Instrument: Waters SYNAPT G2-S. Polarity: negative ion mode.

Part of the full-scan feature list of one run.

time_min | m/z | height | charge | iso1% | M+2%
8.52 | 301.155 | 3.0e2 | - | - | -
8.54 | 670.400 | 1.8e3 | - | - | -
8.54 | 671.414 | 3.3e2 | - | - | -
8.54 | 423.166 | 3.2e2 | - | - | -
8.55 | 313.237 | 1.4e3 | - | - | -
8.55 | 269.211 | 7.1e2 | - | - | -
8.55 | 977.424 | 3.6e2 | 1 | 38 | -
8.55 | 351.180 | 3.5e2 | - | - | -
8.55 | 479.261 | 3.2e2 | - | - | -
8.55 | 225.063 | 3.2e2 | - | - | -
8.57 | 297.242 | 2.3e3 | - | - | -
8.57 | 791.378 | 1.4e3 | - | - | -
8.57 | 371.242 | 1.0e3 | - | - | -
8.57 | 315.252 | 4.4e2 | - | - | -
8.59 | 419.169 | 6.1e2 | 1 | 41 | -
8.59 | 351.253 | 4.4e2 | - | - | -
8.59 | 379.210 | 3.6e2 | - | - | -
8.60 | 255.233 | 1.8e3 | - | - | -
8.60 | 330.173 | 5.6e2 | - | - | -
8.63 | 293.178 | 4.2e2 | - | - | -
8.63 | 439.159 | 3.9e2 | - | - | -
8.67 | 533.229 | 6.3e2 | - | - | -
8.68 | 791.383 | 9.9e2 | - | - | -
8.70 | 343.227 | 8.9e2 | - | - | -
8.70 | 269.212 | 7.8e2 | - | - | -
8.70 | 377.194 | 3.9e2 | 1 | 36 | -
8.72 | 478.290 | 4.4e3 | 1 | 28 | -
8.72 | 335.175 | 4.5e2 | - | - | -
8.72 | 977.426 | 3.4e2 | - | - | -
8.74 | 401.155 | 4.4e2 | - | - | -
8.74 | 508.326 | 4.3e2 | - | - | -
8.75 | 500.223 | 1.0e3 | 2 | 59 | -
8.75 | 529.298 | 9.1e2 | - | - | -
8.75 | 171.946 | 3.8e2 | - | - | -
8.77 | 250.144 | 2.5e3 | - | - | -
8.77 | 955.444 | 1.5e3 | 1 | 59 | -
8.77 | 271.227 | 8.0e2 | - | - | -
8.77 | 450.357 | 6.6e2 | - | - | -
8.77 | 346.170 | 3.3e2 | - | - | -
8.77 | 689.327 | 3.0e2 | 1 | 58 | -
8.79 | 295.227 | 5.3e3 | 1 | 22 | -
8.79 | 395.150 | 2.2e3 | 1 | 30 | -
8.79 | 345.169 | 2.2e3 | 1 | 20 | -
8.79 | 792.382 | 7.1e2 | - | - | -
8.79 | 311.200 | 4.6e2 | - | - | -
8.79 | 261.044 | 3.6e2 | - | - | -
8.82 | 499.212 | 3.2e2 | - | - | -
8.83 | 373.200 | 2.8e3 | 1 | 27 | -
8.87 | 264.160 | 3.0e2 | - | - | -
8.90 | 415.246 | 3.4e3 | - | - | -
8.90 | 552.362 | 2.6e3 | - | - | -
8.90 | 429.263 | 3.1e2 | - | - | -
8.92 | 367.244 | 5.7e2 | - | - | -
8.92 | 329.174 | 3.4e2 | - | - | -
8.94 | 571.284 | 8.5e2 | 1 | 32 | -
8.94 | 399.182 | 8.0e2 | - | - | -
8.94 | 717.354 | 8.0e2 | - | - | -
8.95 | 571.282 | 9.8e2 | - | - | -
8.95 | 429.227 | 4.6e2 | - | - | -
9.00 | 619.284 | 3.1e2 | - | - | -
9.02 | 610.368 | 2.9e3 | 1 | 37 | -
9.02 | 325.109 | 1.4e3 | 1 | 22 | -
9.02 | 550.345 | 6.5e2 | - | - | -
9.03 | 595.284 | 3.7e3 | - | - | -
9.03 | 387.216 | 8.1e2 | - | - | -
9.03 | 298.245 | 6.7e2 | - | - | -
9.03 | 253.050 | 6.1e2 | - | - | -
9.05 | 369.142 | 2.0e3 | 1 | 19 | -
9.05 | 359.184 | 7.6e2 | - | - | -
9.08 | 425.160 | 3.4e2 | - | - | -
9.10 | 333.004 | 7.3e2 | - | - | -
9.10 | 385.115 | 3.7e2 | - | - | -
9.12 | 351.125 | 4.7e3 | 1 | 30 | -
9.12 | 429.262 | 2.5e3 | - | - | -
9.12 | 297.242 | 2.4e3 | - | - | -
9.12 | 397.167 | 1.2e3 | - | - | -
9.12 | 269.212 | 8.3e2 | - | - | -
9.12 | 309.145 | 5.7e2 | - | - | -
9.12 | 826.550 | 3.7e2 | - | - | -
9.14 | 731.370 | 4.3e2 | - | - | -
9.14 | 597.297 | 3.4e2 | - | - | -
9.15 | 292.129 | 1.5e3 | - | - | -
9.15 | 313.109 | 1.5e3 | - | - | -
9.15 | 446.177 | 3.6e2 | - | - | -
9.18 | 745.385 | 1.4e3 | 1 | 40 | -
9.18 | 265.107 | 4.9e2 | - | - | -
9.20 | 271.227 | 9.3e2 | - | - | -
9.20 | 429.186 | 5.5e2 | - | - | -
9.22 | 792.389 | 3.4e2 | - | - | -
9.23 | 799.432 | 1.1e3 | - | - | -
9.23 | 283.264 | 3.7e2 | - | - | -
9.25 | 451.197 | 1.5e3 | 1 | 25 | -
9.27 | 375.146 | 1.6e3 | - | - | -
9.27 | 345.203 | 1.0e3 | - | - | -
9.30 | 339.124 | 2.5e3 | 1 | 19 | -
9.30 | 437.218 | 3.5e2 | 1 | 26 | -
9.32 | 413.231 | 8.7e2 | - | - | -
9.34 | 431.277 | 1.9e3 | - | - | -
9.34 | 498.927 | 4.3e2 | - | - | -
9.34 | 357.158 | 3.4e2 | - | - | -
